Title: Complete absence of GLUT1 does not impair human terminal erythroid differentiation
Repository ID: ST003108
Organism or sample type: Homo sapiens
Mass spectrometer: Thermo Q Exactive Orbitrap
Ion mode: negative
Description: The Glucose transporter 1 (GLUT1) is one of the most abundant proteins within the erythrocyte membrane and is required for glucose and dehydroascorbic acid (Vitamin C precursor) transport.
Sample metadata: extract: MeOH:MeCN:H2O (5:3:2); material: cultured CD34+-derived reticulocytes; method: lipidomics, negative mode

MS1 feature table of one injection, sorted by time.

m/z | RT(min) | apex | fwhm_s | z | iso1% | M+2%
697.4822 | 3.24 | 3.3e4 | 3 | - | - | -
510.3643 | 3.24 | 3.3e4 | 11 | - | - | -
489.2496 | 3.24 | 3.1e4 | 4 | - | - | -
203.9993 | 3.24 | 3.1e4 | 10 | - | - | -
891.5500 | 3.25 | 1.3e5 | 2 | - | - | -
1182.7101 | 3.25 | 1.3e5 | 2 | 1 | 94 | -
923.5384 | 3.25 | 5.2e4 | 3 | - | - | -
970.5767 | 3.25 | 4.8e4 | 2 | - | - | -
221.0814 | 3.25 | 2.9e4 | 4 | - | - | -
791.5174 | 3.26 | 8.2e4 | 5 | - | - | -
579.5360 | 3.26 | 6.0e4 | 6 | - | - | -
876.5824 | 3.26 | 5.0e4 | 5 | - | - | -
801.5477 | 3.26 | 3.9e4 | 3 | - | - | -
453.1686 | 3.26 | 3.1e4 | 56 | - | - | -
231.1347 | 3.26 | 2.7e4 | 12 | - | - | -
870.5497 | 3.26 | 2.5e4 | 4 | - | - | -
790.5149 | 3.27 | 6.6e4 | 3 | - | - | -
896.5635 | 3.27 | 5.9e4 | 4 | - | - | -
796.5498 | 3.27 | 4.9e4 | 3 | - | - | -
236.9918 | 3.27 | 3.4e4 | 9 | - | - | -
876.1466 | 3.27 | 2.7e4 | 12 | - | - | -
686.4766 | 3.29 | 1.3e5 | 5 | - | - | -
850.5636 | 3.29 | 1.0e5 | 7 | - | - | -
818.4956 | 3.29 | 7.9e4 | 3 | - | - | -
210.9307 | 3.29 | 3.6e4 | 8 | - | - | -
202.9867 | 3.29 | 3.0e4 | 8 | - | - | -
549.5252 | 3.30 | 1.5e5 | 5 | 1 | 49 | -
297.0470 | 3.30 | 1.5e5 | 12 | - | - | -
1207.7653 | 3.30 | 1.3e5 | 6 | 1 | 85 | -
723.4969 | 3.30 | 4.3e4 | 5 | - | - | -
539.3253 | 3.30 | 3.5e4 | 11 | - | - | -
375.1809 | 3.30 | 3.3e4 | 6 | - | - | -
271.1914 | 3.30 | 2.9e4 | 10 | - | - | -
778.5621 | 3.32 | 1.4e5 | 4 | - | - | -
938.5492 | 3.32 | 1.3e5 | 5 | - | - | -
365.2184 | 3.32 | 1.3e5 | 14 | - | - | -
898.5343 | 3.32 | 1.3e5 | 5 | 1 | 43 | -
519.3904 | 3.32 | 1.2e5 | 18 | - | - | -
365.1638 | 3.32 | 9.1e4 | 12 | - | - | -
170.1177 | 3.32 | 8.7e4 | 101 | - | - | -
312.0055 | 3.32 | 7.6e4 | 8 | - | - | -
184.0970 | 3.32 | 7.5e4 | 13 | - | - | -
154.0863 | 3.32 | 7.1e4 | 183 | - | - | -
605.4460 | 3.32 | 6.7e4 | 11 | - | - | -
780.5565 | 3.32 | 6.6e4 | 6 | - | - | -
228.1600 | 3.32 | 6.4e4 | 21 | - | - | -
1026.1644 | 3.32 | 5.9e4 | 17 | 1 | 70 | -
625.3991 | 3.32 | 5.7e4 | 11 | - | - | -
908.5602 | 3.32 | 5.4e4 | 11 | - | - | -
799.5659 | 3.32 | 5.3e4 | 3 | - | - | -
283.1663 | 3.32 | 5.2e4 | 118 | - | - | -
229.1441 | 3.32 | 5.0e4 | 18 | - | - | -
176.9594 | 3.32 | 4.9e4 | 16 | - | - | -
339.2904 | 3.32 | 4.8e4 | 18 | - | - | -
242.1756 | 3.32 | 4.6e4 | 5 | - | - | -
317.1605 | 3.32 | 4.6e4 | 13 | - | - | -
188.1283 | 3.32 | 4.1e4 | 12 | - | - | -
171.1128 | 3.32 | 3.8e4 | 12 | - | - | -
299.1500 | 3.32 | 3.8e4 | 12 | - | - | -
159.1015 | 3.32 | 3.6e4 | 16 | - | - | -
212.1287 | 3.32 | 3.6e4 | 40 | - | - | -
563.5408 | 3.32 | 3.1e4 | 7 | - | - | -
166.0864 | 3.33 | 1.4e5 | 194 | - | - | -
982.5884 | 3.33 | 1.3e5 | 4 | - | - | -
467.4101 | 3.33 | 1.2e5 | 6 | - | - | -
926.5567 | 3.33 | 8.5e4 | 4 | 1 | 93 | -
303.2329 | 3.33 | 7.2e4 | 7 | - | - | -
306.2005 | 3.33 | 7.1e4 | 14 | - | - | -
269.1507 | 3.33 | 6.5e4 | 115 | - | - | -
273.1344 | 3.33 | 5.9e4 | 11 | - | - | -
227.1284 | 3.33 | 4.6e4 | 15 | - | - | -
182.0815 | 3.33 | 4.4e4 | 112 | - | - | -
425.1850 | 3.33 | 4.4e4 | 9 | - | - | -
165.0182 | 3.33 | 4.4e4 | 5 | - | - | -
257.1029 | 3.33 | 4.3e4 | 14 | - | - | -
172.0969 | 3.33 | 4.1e4 | 14 | - | - | -
223.1447 | 3.33 | 3.7e4 | 121 | - | - | -
270.2518 | 3.33 | 3.3e4 | 8 | - | - | -
241.1444 | 3.33 | 3.2e4 | 95 | - | - | -
849.5834 | 3.34 | 8.8e4 | 4 | - | - | -
743.1393 | 3.34 | 8.3e4 | 10 | - | - | -
449.2942 | 3.34 | 7.4e4 | 10 | - | - | -
373.1867 | 3.34 | 4.5e4 | 14 | - | - | -
311.2228 | 3.34 | 4.2e4 | 6 | - | - | -
409.4049 | 3.36 | 1.2e5 | 5 | - | - | -
769.5595 | 3.36 | 9.9e4 | 6 | - | - | -
621.5829 | 3.36 | 8.0e4 | 4 | - | - | -
942.5477 | 3.36 | 6.5e4 | 5 | - | - | -
271.1189 | 3.36 | 4.8e4 | 93 | - | - | -
199.0971 | 3.36 | 4.7e4 | 98 | - | - | -
357.1918 | 3.36 | 4.0e4 | 15 | - | - | -
875.1453 | 3.36 | 4.0e4 | 10 | - | - | -
812.5820 | 3.38 | 1.2e5 | 5 | - | - | -
879.5894 | 3.38 | 5.9e4 | 5 | - | - | -
285.2071 | 3.38 | 3.9e4 | 9 | - | - | -
168.9885 | 3.38 | 3.8e4 | 128 | - | - | -
283.1913 | 3.38 | 2.8e4 | 8 | - | - | -
903.5686 | 3.40 | 1.2e5 | 3 | 1 | 45 | -
865.6456 | 3.40 | 1.1e5 | 3 | - | - | -
918.5525 | 3.40 | 1.1e5 | 3 | 1 | 61 | -
